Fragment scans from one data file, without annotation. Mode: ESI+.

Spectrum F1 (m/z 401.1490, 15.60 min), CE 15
> 207.1383 ... 37
> 225.0433 ... 24
> 225.1105 ... 49
> 225.1472 ... 43
> 225.1594 ... 19
> 243.0550 ... 82
> 273.0176 ... 21
> 383.1382 ... 67
> 396.4398 ... 20
> 401.1489 ... 999

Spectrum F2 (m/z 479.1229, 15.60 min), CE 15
> 303.0161 ... 58
> 303.0890 ... 290
> 303.1623 ... 79
> 321.0797 ... 62
> 321.1009 ... 999
> 339.1115 ... 232
> 363.1117 ... 279
> 399.1116 ... 62
> 419.1017 ... 298
> 479.1229 ... 777

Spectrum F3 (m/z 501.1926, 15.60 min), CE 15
> 117.8737 ... 30
> 149.9518 ... 30
> 199.0211 ... 40
> 247.1328 ... 55
> 265.1428 ... 79
> 325.0686 ... 122
> 325.1042 ... 35
> 400.2603 ... 34
> 473.2013 ... 32
> 501.1920 ... 999

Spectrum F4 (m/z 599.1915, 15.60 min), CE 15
> 116.0120 ... 62
> 307.1117 ... 999
> 332.0237 ... 67
> 334.9424 ... 64
> 423.1300 ... 80
> 423.1597 ... 979
> 479.9108 ... 63
> 486.2466 ... 60
> 561.3068 ... 61
> 579.5995 ... 62

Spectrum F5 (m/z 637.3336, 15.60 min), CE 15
> 109.1018 ... 25
> 317.1760 ... 26
> 321.1744 ... 25
> 443.2118 ... 29
> 443.2906 ... 48
> 461.2210 ... 43
> 537.2829 ... 24
> 559.3760 ... 22
> 575.9932 ... 26
> 637.3335 ... 999

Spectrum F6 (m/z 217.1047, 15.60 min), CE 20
> 217.1049 ... 999

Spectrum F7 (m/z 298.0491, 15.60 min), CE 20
> 87.0441 ... 76
> 218.0115 ... 139
> 220.0273 ... 128
> 229.0275 ... 999
> 241.0274 ... 504
> 247.0384 ... 58
> 257.0603 ... 166
> 275.0709 ... 360
> 275.8806 ... 57
> 293.0814 ... 77

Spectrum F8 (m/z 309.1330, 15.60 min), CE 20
> 89.0597 ... 39
> 133.0860 ... 30
> 170.0602 ... 42
> 229.0494 ... 41
> 265.1110 ... 27
> 265.1596 ... 23
> 267.8719 ... 26
> 291.0899 ... 46
> 291.1225 ... 24
> 309.1314 ... 999

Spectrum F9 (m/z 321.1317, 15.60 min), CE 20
> 216.8108 ... 33
> 233.0703 ... 32
> 256.9087 ... 99
> 257.8424 ... 49
> 275.8533 ... 32
> 277.0956 ... 62
> 285.1506 ... 42
> 288.8250 ... 31
> 303.1619 ... 45
> 321.1318 ... 999

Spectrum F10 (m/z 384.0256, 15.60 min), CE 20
> 251.9674 ... 216
> 268.0142 ... 999
> 280.0142 ... 369
> 296.0089 ... 320
> 301.0496 ... 158
> 308.0096 ... 205
> 319.0605 ... 138
> 340.0654 ... 105
> 343.0714 ... 148
> 361.0829 ... 103

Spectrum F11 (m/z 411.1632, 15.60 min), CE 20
> 170.0601 ... 88
> 177.1275 ... 111
> 178.2266 ... 130
> 217.1226 ... 369
> 235.1333 ... 338
> 326.0078 ... 115
> 351.0277 ... 97
> 369.9972 ... 312
> 393.1552 ... 245
> 411.1644 ... 999

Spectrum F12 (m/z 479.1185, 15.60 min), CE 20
> 170.0601 ... 128
> 171.0634 ... 22
> 178.2265 ... 35
> 303.0867 ... 999
> 303.1201 ... 47
> 303.1633 ... 21
> 321.1011 ... 28
> 356.1348 ... 31
> 405.0506 ... 21
> 479.1165 ... 22

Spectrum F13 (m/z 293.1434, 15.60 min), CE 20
> 149.0234 ... 8
> 206.0249 ... 5
> 251.8993 ... 5
> 271.1304 ... 56
> 275.1271 ... 11
> 293.1435 ... 999

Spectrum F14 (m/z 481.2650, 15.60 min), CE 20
> 170.0601 ... 112
> 178.2266 ... 55
> 350.9143 ... 39
> 395.9216 ... 44
> 412.9976 ... 78
> 431.0078 ... 79
> 457.9219 ... 99
> 458.9207 ... 77
> 463.2072 ... 35
> 481.2624 ... 999

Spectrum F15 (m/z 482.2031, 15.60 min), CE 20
> 207.8508 ... 23
> 253.1450 ... 21
> 306.1362 ... 43
> 306.1703 ... 999
> 307.0857 ... 63
> 325.0959 ... 25
> 361.6688 ... 21
> 402.0742 ... 21
> 482.1998 ... 35

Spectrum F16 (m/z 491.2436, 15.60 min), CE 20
> 178.2245 ... 59
> 216.1232 ... 61
> 312.2175 ... 439
> 313.2251 ... 999
> 313.2461 ... 39
> 315.0861 ... 39
> 315.1214 ... 75
> 330.2285 ... 52
> 362.2003 ... 373
> 444.1234 ... 40

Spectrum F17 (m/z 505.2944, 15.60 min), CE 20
> 114.0654 ... 43
> 122.0263 ... 40
> 131.0486 ... 53
> 201.0752 ... 43
> 205.1581 ... 34
> 206.0803 ... 31
> 384.0747 ... 30
> 426.0851 ... 106
> 446.2215 ... 31
> 505.2941 ... 999

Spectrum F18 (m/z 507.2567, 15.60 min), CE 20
> 185.0416 ... 35
> 277.0849 ... 18
> 331.0863 ... 33
> 331.1151 ... 21
> 331.1665 ... 21
> 349.0641 ... 18
> 373.0578 ... 22
> 401.0536 ... 24
> 414.0079 ... 17
> 507.2564 ... 999

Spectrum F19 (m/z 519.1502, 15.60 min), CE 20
> 149.0450 ... 26
> 167.0550 ... 27
> 170.0599 ... 84
> 281.0511 ... 53
> 299.0622 ... 115
> 327.3979 ... 24
> 343.1208 ... 999
> 359.0271 ... 25
> 415.0377 ... 44
> 519.1541 ... 256

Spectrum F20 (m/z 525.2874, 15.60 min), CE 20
> 170.0602 ... 99
> 198.1792 ... 61
> 229.0857 ... 293
> 301.1113 ... 56
> 304.0986 ... 93
> 305.1371 ... 61
> 332.0960 ... 84
> 350.1058 ... 624
> 503.5260 ... 56
> 525.2889 ... 999

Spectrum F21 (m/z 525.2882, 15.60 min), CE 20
> 94.9688 ... 42
> 170.0604 ... 62
> 178.2274 ... 63
> 188.8692 ... 39
> 229.0860 ... 130
> 350.1057 ... 390
> 393.3078 ... 40
> 472.5718 ... 43
> 488.3096 ... 40
> 525.2888 ... 999

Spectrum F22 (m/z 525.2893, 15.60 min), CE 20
> 105.9692 ... 43
> 122.9208 ... 41
> 170.0602 ... 45
> 270.1930 ... 46
> 358.2160 ... 42
> 360.7745 ... 45
> 374.0740 ... 49
> 403.1206 ... 48
> 448.0124 ... 42
> 525.2894 ... 999

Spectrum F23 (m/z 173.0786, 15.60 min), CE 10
> 131.9301 ... 6
> 149.9407 ... 10
> 150.0143 ... 7
> 173.0787 ... 999

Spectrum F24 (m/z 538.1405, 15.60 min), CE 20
> 89.8961 ... 30
> 170.0602 ... 45
> 193.1228 ... 251
> 224.9903 ... 32
> 273.0632 ... 32
> 316.1048 ... 52
> 362.1097 ... 999
> 369.0919 ... 29
> 492.1373 ... 35
> 538.1417 ... 270

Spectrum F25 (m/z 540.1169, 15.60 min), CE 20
> 274.0386 ... 218
> 292.0495 ... 278
> 302.0336 ... 480
> 310.0391 ... 454
> 323.0443 ... 197
> 328.0491 ... 999
> 330.0283 ... 992
> 348.0385 ... 266
> 372.0394 ... 139
> 390.0497 ... 321

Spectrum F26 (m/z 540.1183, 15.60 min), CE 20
> 292.0499 ... 242
> 302.0340 ... 391
> 310.0390 ... 348
> 323.0436 ... 145
> 328.0498 ... 999
> 330.0289 ... 881
> 346.0608 ... 154
> 348.0391 ... 192
> 372.0394 ... 145
> 390.0511 ... 314

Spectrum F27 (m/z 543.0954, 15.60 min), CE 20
> 170.0601 ... 999
> 227.0813 ... 298
> 299.0583 ... 35
> 317.0220 ... 42
> 373.7803 ... 34
> 424.0742 ... 171
> 455.1164 ... 426
> 463.2450 ... 84
> 468.0638 ... 183
> 473.1282 ... 45

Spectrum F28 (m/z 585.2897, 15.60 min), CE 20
> 135.9103 ... 21
> 147.8495 ... 22
> 168.0606 ... 20
> 170.0598 ... 50
> 179.9688 ... 19
> 237.8200 ... 19
> 261.1461 ... 21
> 418.1423 ... 44
> 464.1814 ... 54
> 585.2880 ... 999

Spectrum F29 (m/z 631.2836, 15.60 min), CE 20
> 170.0601 ... 47
> 323.0316 ... 190
> 341.0424 ... 59
> 365.0414 ... 36
> 455.0936 ... 40
> 481.0526 ... 68
> 575.9329 ... 36
> 585.2796 ... 999
> 606.3669 ... 33
> 619.9326 ... 34

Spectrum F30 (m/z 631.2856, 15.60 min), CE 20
> 170.0601 ... 31
> 323.0319 ... 242
> 341.0430 ... 138
> 365.0423 ... 88
> 377.0421 ... 29
> 419.0536 ... 32
> 421.0327 ... 58
> 455.0892 ... 67
> 481.0547 ... 95
> 585.2802 ... 999

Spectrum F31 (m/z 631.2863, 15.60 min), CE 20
> 181.8402 ... 49
> 323.0324 ... 145
> 341.0428 ... 113
> 365.0437 ... 69
> 375.0875 ... 59
> 377.0403 ... 56
> 419.0535 ... 53
> 472.0204 ... 50
> 481.0541 ... 95
> 585.2805 ... 999

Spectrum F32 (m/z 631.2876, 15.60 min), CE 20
> 170.0603 ... 39
> 323.0311 ... 222
> 341.0424 ... 92
> 365.0428 ... 63
> 371.6806 ... 28
> 419.0534 ... 36
> 421.0332 ... 29
> 455.0898 ... 48
> 481.0526 ... 116
> 585.2798 ... 999

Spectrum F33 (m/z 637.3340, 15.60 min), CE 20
> 84.0809 ... 41
> 136.1788 ... 41
> 153.9993 ... 58
> 171.2188 ... 39
> 178.2249 ... 51
> 443.2101 ... 54
> 443.2906 ... 299
> 549.4617 ... 39
> 591.3264 ... 51
> 637.3339 ... 999

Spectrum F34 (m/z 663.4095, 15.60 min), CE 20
> 114.0662 ... 44
> 117.0853 ... 999
> 170.0602 ... 24

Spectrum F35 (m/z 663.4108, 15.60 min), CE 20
> 89.0598 ... 22
> 114.0663 ... 29
> 117.0852 ... 999
> 133.0859 ... 33
> 178.2273 ... 41

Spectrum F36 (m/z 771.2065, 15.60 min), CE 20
> 170.0603 ... 152
> 175.9390 ... 37
> 267.0741 ... 105
> 283.0396 ... 67
> 289.0570 ... 65
> 301.0500 ... 91
> 358.0714 ... 102
> 527.0781 ... 36
> 527.1244 ... 999
> 545.1354 ... 83

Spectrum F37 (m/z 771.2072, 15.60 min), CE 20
> 170.0599 ... 141
> 178.2252 ... 87
> 198.9333 ... 41
> 267.0742 ... 140
> 289.0559 ... 125
> 301.0497 ... 88
> 358.0716 ... 84
> 527.1238 ... 999
> 532.1621 ... 41
> 729.1532 ... 41

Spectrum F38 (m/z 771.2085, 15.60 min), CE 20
> 170.0605 ... 143
> 267.0742 ... 117
> 289.0555 ... 80
> 301.0498 ... 165
> 314.9787 ... 34
> 358.0710 ... 58
> 376.0827 ... 49
> 527.1242 ... 999
> 545.1339 ... 130
> 568.1480 ... 32

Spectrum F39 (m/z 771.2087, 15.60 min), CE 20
> 170.0603 ... 180
> 178.2284 ... 77
> 267.0756 ... 101
> 283.0398 ... 96
> 289.0557 ... 78
> 301.0511 ... 128
> 358.0721 ... 114
> 527.1243 ... 999
> 545.1333 ... 67
> 745.1703 ... 48

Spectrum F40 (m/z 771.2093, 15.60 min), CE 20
> 163.1631 ... 42
> 170.0601 ... 178
> 267.0737 ... 97
> 283.0388 ... 67
> 289.0555 ... 67
> 301.0496 ... 122
> 358.0710 ... 82
> 380.7997 ... 48
> 527.1240 ... 999
> 545.1307 ... 53

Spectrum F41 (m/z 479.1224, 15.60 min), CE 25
> 303.0897 ... 277
> 303.1187 ... 20
> 321.1006 ... 999
> 339.1107 ... 139
> 344.1167 ... 24
> 363.1107 ... 21
> 419.1002 ... 38

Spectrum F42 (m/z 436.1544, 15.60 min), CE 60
> 84.0808 ... 43
> 130.0652 ... 100
> 210.0917 ... 37
> 211.0872 ... 44
> 212.0949 ... 66
> 227.1180 ... 86
> 239.0814 ... 42
> 240.0895 ... 999
> 254.1049 ... 38
> 255.1129 ... 99

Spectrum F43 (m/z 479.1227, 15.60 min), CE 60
> 56.9649 ... 523
> 171.0329 ... 504
> 178.2251 ... 112
> 183.0327 ... 201
> 189.0435 ... 999
> 201.0434 ... 241
> 203.0588 ... 48
> 207.0541 ... 269
> 227.0590 ... 52
> 321.1011 ... 78

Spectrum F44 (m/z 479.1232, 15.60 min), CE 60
> 56.9649 ... 450
> 137.0272 ... 52
> 155.0378 ... 48
> 171.0330 ... 470
> 183.0328 ... 134
> 189.0435 ... 999
> 201.0438 ... 200
> 207.0541 ... 258
> 219.0538 ... 58
> 321.1020 ... 63

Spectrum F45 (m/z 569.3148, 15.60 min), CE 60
> 70.0651 ... 35
> 111.0416 ... 59
> 128.9854 ... 37
> 146.9965 ... 37
> 155.0671 ... 35
> 170.0595 ... 38
> 243.1192 ... 41
> 255.0578 ... 34
> 376.6782 ... 35
> 569.3138 ... 999

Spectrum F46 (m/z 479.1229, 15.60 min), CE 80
> 56.9649 ... 999
> 137.0275 ... 161
> 155.0380 ... 146
> 171.0327 ... 219
> 183.0327 ... 34
> 186.9129 ... 40
> 189.0435 ... 390
> 190.9339 ... 52
> 201.0432 ... 35
> 207.0537 ... 87

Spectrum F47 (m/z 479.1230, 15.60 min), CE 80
> 56.9649 ... 595
> 137.0275 ... 103
> 155.0380 ... 60
> 171.0330 ... 587
> 177.0542 ... 51
> 183.0328 ... 136
> 189.0435 ... 999
> 201.0434 ... 128
> 207.0543 ... 185
> 216.9656 ... 45

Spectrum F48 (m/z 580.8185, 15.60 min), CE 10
> 173.0924 ... 64
> 211.0966 ... 115
> 231.1703 ... 97
> 233.8381 ... 61
> 410.7637 ... 62
> 501.1745 ... 149
> 501.9363 ... 64
> 515.7723 ... 133
> 516.6848 ... 65
> 580.8175 ... 999

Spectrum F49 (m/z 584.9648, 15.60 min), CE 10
> 86.0966 ... 53
> 178.2253 ... 77
> 185.1656 ... 247
> 213.1601 ... 574
> 214.1629 ... 57
> 247.7587 ... 58
> 458.7541 ... 48
> 459.3555 ... 47
> 497.6835 ... 50
> 584.9643 ... 999

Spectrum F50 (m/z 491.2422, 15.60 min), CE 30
> 203.1150 ... 61
> 253.1434 ... 62
> 256.1541 ... 123
> 312.2171 ... 398
> 313.2246 ... 999
> 314.2328 ... 96
> 315.0297 ... 127
> 315.1193 ... 70
> 330.2269 ... 81
> 362.1991 ... 263

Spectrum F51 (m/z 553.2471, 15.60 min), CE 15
> 377.0850 ... 7
> 553.2472 ... 999

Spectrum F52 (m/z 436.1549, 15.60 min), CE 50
> 130.0653 ... 165
> 131.0687 ... 39
> 212.0942 ... 40
> 227.1179 ... 92
> 240.0896 ... 999
> 254.1046 ... 79
> 255.1129 ... 450
> 259.0906 ... 39
> 269.1283 ... 55
> 278.0705 ... 36

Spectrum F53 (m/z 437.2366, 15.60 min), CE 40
> 61.0593 ... 31
> 114.9306 ... 36
> 133.9280 ... 28
> 137.0594 ... 75
> 151.0753 ... 34
> 178.2266 ... 44
> 297.3362 ... 32
> 317.2736 ... 36
> 423.3522 ... 39
> 437.2368 ... 999

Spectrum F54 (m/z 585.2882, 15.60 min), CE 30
> 340.9606 ... 11
> 585.2880 ... 999

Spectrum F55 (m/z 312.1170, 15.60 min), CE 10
> 264.1499 ... 21
> 312.1170 ... 999

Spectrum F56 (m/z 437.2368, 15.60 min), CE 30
> 152.0097 ... 19
> 166.2125 ... 15
> 171.0808 ... 28
> 234.2150 ... 17
> 252.8625 ... 16
> 261.0499 ... 60
> 289.8311 ... 22
> 293.0585 ... 19
> 385.7391 ... 17
> 437.2371 ... 999

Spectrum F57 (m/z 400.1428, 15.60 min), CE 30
> 130.0650 ... 44
> 195.0764 ... 379
> 196.0801 ... 229
> 204.0656 ... 55
> 224.0968 ... 67
> 243.0539 ... 291
> 243.0903 ... 73
> 245.1173 ... 146
> 261.0646 ... 61
> 263.1276 ... 999

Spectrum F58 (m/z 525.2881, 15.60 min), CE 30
> 525.1947 ... 59
> 525.2879 ... 999

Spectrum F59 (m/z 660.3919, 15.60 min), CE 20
> 114.0664 ... 999
> 133.0861 ... 28

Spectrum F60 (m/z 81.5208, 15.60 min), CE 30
> 53.0387 ... 59
> 54.0340 ... 49
> 56.9649 ... 999
> 63.9425 ... 371
> 67.0418 ... 65
> 70.0127 ... 21
> 74.9754 ... 21
> 79.0180 ... 47
> 79.0544 ... 46

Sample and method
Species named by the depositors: Homo sapiens
Dataset: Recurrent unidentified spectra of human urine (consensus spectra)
